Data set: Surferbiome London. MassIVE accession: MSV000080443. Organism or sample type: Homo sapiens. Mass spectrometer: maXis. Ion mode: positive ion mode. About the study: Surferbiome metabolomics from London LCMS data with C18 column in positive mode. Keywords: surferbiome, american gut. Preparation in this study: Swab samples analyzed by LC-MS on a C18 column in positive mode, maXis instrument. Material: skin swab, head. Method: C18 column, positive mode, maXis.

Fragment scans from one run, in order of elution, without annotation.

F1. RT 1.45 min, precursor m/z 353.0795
{127.079, 230}; {141.092, 254}; {143.078, 250}; {181.087, 365}; {182.080, 301}; {183.100, 527}; {195.067, 999}; {197.082, 380}; {236.066, 329}; {256.090, 238}; {282.091, 285}; {294.136, 325}; {300.029, 258}; {353.078, 500}

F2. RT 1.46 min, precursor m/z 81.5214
{81.071, 999}

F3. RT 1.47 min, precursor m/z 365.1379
{123.051, 138}; {135.083, 120}; {164.120, 116}; {184.040, 122}; {195.064, 148}; {204.039, 150}; {231.174, 128}; {243.084, 132}; {251.108, 124}; {277.119, 132}; {278.079, 165}; {297.083, 124}; {363.213, 140}; {365.138, 999}

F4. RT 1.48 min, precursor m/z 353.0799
{155.073, 397}; {163.080, 435}; {182.086, 577}; {195.066, 999}; {196.094, 474}; {206.080, 455}; {242.071, 416}; {244.114, 532}; {271.080, 448}; {312.139, 487}; {327.157, 455}; {335.279, 397}; {351.217, 532}; {353.079, 397}

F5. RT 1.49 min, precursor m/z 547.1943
{163.073, 109}; {168.153, 82}; {197.011, 73}; {205.091, 82}; {231.172, 103}; {233.080, 169}; {235.059, 116}; {281.034, 78}; {337.107, 999}; {338.111, 292}; {339.103, 90}; {340.104, 74}; {353.146, 96}; {371.137, 82}

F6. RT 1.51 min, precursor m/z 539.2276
{225.112, 137}; {258.943, 75}; {265.084, 67}; {267.130, 69}; {275.959, 84}; {281.141, 78}; {295.150, 71}; {296.104, 75}; {325.086, 71}; {335.101, 70}; {337.106, 999}; {338.110, 320}; {339.109, 75}; {365.144, 103}

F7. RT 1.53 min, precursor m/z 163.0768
{81.072, 160}; {99.082, 307}; {100.084, 136}; {105.036, 338}; {107.075, 210}; {117.093, 136}; {123.082, 168}; {126.046, 202}; {129.095, 157}; {131.006, 152}; {131.013, 136}; {141.100, 147}; {145.086, 315}; {163.078, 999}

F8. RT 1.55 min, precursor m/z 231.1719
{89.917, 412}; {113.057, 390}; {123.150, 368}; {125.061, 351}; {132.107, 439}; {144.079, 401}; {150.050, 368}; {170.123, 511}; {179.107, 538}; {197.124, 395}; {209.064, 379}; {213.085, 428}; {213.109, 521}; {231.172, 999}

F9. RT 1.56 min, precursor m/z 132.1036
{86.097, 929}; {113.064, 218}; {115.006, 195}; {115.076, 170}; {132.103, 999}

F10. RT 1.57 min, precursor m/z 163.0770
{81.072, 157}; {99.080, 379}; {99.083, 302}; {105.034, 660}; {109.067, 210}; {123.078, 207}; {135.085, 157}; {137.012, 163}; {137.098, 185}; {139.980, 157}; {145.085, 259}; {146.030, 173}; {149.046, 157}; {163.076, 999}

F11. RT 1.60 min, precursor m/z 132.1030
{86.098, 999}; {87.045, 104}; {87.108, 129}; {97.064, 47}; {103.059, 100}; {112.996, 95}; {113.072, 62}; {115.040, 124}; {132.103, 558}

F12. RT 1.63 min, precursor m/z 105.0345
{87.006, 65}; {105.035, 999}
